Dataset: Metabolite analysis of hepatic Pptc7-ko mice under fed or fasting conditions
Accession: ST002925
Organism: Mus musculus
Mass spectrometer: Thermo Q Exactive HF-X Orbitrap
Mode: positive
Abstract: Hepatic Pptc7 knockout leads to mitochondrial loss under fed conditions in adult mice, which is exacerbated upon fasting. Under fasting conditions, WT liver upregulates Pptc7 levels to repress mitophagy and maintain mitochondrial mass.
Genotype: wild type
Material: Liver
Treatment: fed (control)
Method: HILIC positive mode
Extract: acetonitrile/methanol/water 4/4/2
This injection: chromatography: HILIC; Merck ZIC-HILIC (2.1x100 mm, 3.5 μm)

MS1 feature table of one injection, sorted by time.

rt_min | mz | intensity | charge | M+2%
10.64 | 717.1078 | 9.8e5 | - | -
10.64 | 348.0697 | 9.7e5 | 1 | -
10.64 | 318.1652 | 9.4e5 | - | -
10.64 | 247.0934 | 8.7e5 | - | -
10.64 | 157.0606 | 8.5e5 | - | -
10.64 | 174.0871 | 8.0e5 | - | -
10.64 | 368.1114 | 7.1e5 | - | -
10.64 | 164.0915 | 6.6e5 | - | -
10.64 | 188.0041 | 6.4e5 | - | -
10.64 | 708.5107 | 5.2e5 | 1 | -
10.64 | 182.0843 | 4.9e5 | - | -
10.64 | 460.2685 | 4.4e5 | - | -
10.64 | 652.0511 | 2.9e5 | - | -
10.65 | 630.0700 | 2.5e6 | 1 | -
10.65 | 344.0903 | 2.2e6 | 1 | -
10.65 | 291.1183 | 1.2e6 | - | -
10.65 | 266.1230 | 1.1e6 | - | -
10.65 | 132.0656 | 9.5e5 | - | -
10.65 | 273.1077 | 9.5e5 | - | -
10.65 | 422.0351 | 6.6e5 | - | -
10.65 | 897.2154 | 6.1e5 | - | -
10.65 | 175.1075 | 4.4e5 | - | -
10.65 | 234.1696 | 3.9e5 | - | -
10.65 | 248.1124 | 3.7e5 | - | -
10.65 | 393.1683 | 3.1e5 | - | -
10.65 | 148.0601 | 3.1e5 | - | -
10.66 | 144.0653 | 2.1e6 | 1 | -
10.66 | 405.0088 | 2.0e6 | 1 | -
10.66 | 96.0448 | 1.1e6 | - | -
10.66 | 315.1294 | 8.6e5 | - | -
10.66 | 168.0652 | 8.0e5 | - | -
10.66 | 625.1146 | 7.4e5 | - | -
10.66 | 119.0897 | 6.6e5 | - | -
10.66 | 535.1631 | 6.1e5 | - | -
10.66 | 303.1368 | 5.5e5 | - | -
10.66 | 76.0210 | 4.6e5 | - | -
10.66 | 426.9910 | 3.9e5 | - | -
10.66 | 247.1656 | 3.9e5 | - | -
10.66 | 97.0288 | 3.2e5 | - | -
10.66 | 70.0657 | 2.8e5 | - | -
10.67 | 217.1292 | 3.2e6 | 1 | -
10.67 | 386.0679 | 1.1e6 | - | -
10.67 | 126.0549 | 9.8e5 | - | -
10.67 | 937.1527 | 9.3e5 | 1 | -
10.67 | 169.9855 | 8.5e5 | - | -
10.67 | 867.1607 | 6.3e5 | - | -
10.67 | 98.0603 | 3.9e5 | - | -
10.68 | 470.1432 | 2.7e6 | 1 | -
10.68 | 190.1257 | 7.5e5 | - | -
10.69 | 754.1569 | 7.7e5 | - | -
10.69 | 340.0807 | 4.9e5 | - | -
10.69 | 712.0911 | 4.1e5 | - | -
10.69 | 322.0691 | 3.9e5 | - | -
10.69 | 245.0587 | 2.1e6 | - | -
10.69 | 306.0745 | 1.2e6 | - | -
10.69 | 177.0325 | 8.9e5 | - | -
10.69 | 129.9548 | 5.8e5 | - | -
10.69 | 356.0744 | 2.9e5 | - | -
10.70 | 309.4190 | 1.5e6 | - | -
10.70 | 306.7714 | 1.4e6 | - | -
10.70 | 116.0166 | 8.6e5 | - | -
10.70 | 112.0395 | 3.8e5 | - | -
10.70 | 144.0111 | 3.3e5 | - | -
10.70 | 215.0484 | 3.2e5 | - | -
10.72 | 76.0219 | 2.9e6 | - | -
10.72 | 291.0639 | 2.7e6 | 1 | -
10.72 | 142.0320 | 2.0e6 | - | -
10.72 | 308.4419 | 1.9e6 | - | -
10.72 | 125.0710 | 1.1e6 | - | -
10.72 | 307.7457 | 9.1e5 | - | -
10.72 | 307.7355 | 8.5e5 | - | -
10.72 | 922.2567 | 4.0e5 | - | -
10.73 | 102.0552 | 2.9e6 | - | -
10.73 | 637.1567 | 1.7e6 | 1 | -
10.73 | 290.0799 | 1.5e6 | - | -
10.73 | 613.1586 | 1.5e6 | 1 | -
10.73 | 131.0470 | 1.4e6 | - | -
10.73 | 653.1210 | 7.2e5 | - | -
10.73 | 671.0926 | 4.9e5 | - | -
10.73 | 88.0220 | 4.9e5 | - | -
10.74 | 203.1388 | 4.7e5 | - | -
10.74 | 225.0534 | 4.1e5 | - | -
10.75 | 346.0463 | 2.2e6 | 1 | -
10.75 | 79.9902 | 1.1e6 | - | -
10.75 | 310.1115 | 1.1e6 | - | -
10.75 | 147.5136 | 9.5e5 | - | -
10.75 | 146.6407 | 9.2e5 | - | -
10.75 | 130.4135 | 4.8e5 | - | -
10.75 | 166.0530 | 4.3e5 | - | -
10.75 | 292.1027 | 4.2e5 | - | -
10.75 | 107.0606 | 3.2e5 | - | -
10.75 | 234.1697 | 3.0e5 | - | -
10.76 | 88.0761 | 2.1e6 | - | -
10.76 | 146.9590 | 1.2e6 | - | -
10.76 | 218.1383 | 1.2e6 | - | -
10.76 | 809.5207 | 8.9e5 | 1 | 24
10.76 | 659.1372 | 7.6e5 | 1 | -
10.76 | 161.0918 | 6.4e5 | - | -
10.76 | 357.1649 | 5.7e5 | - | -
10.76 | 129.9524 | 5.3e5 | - | -
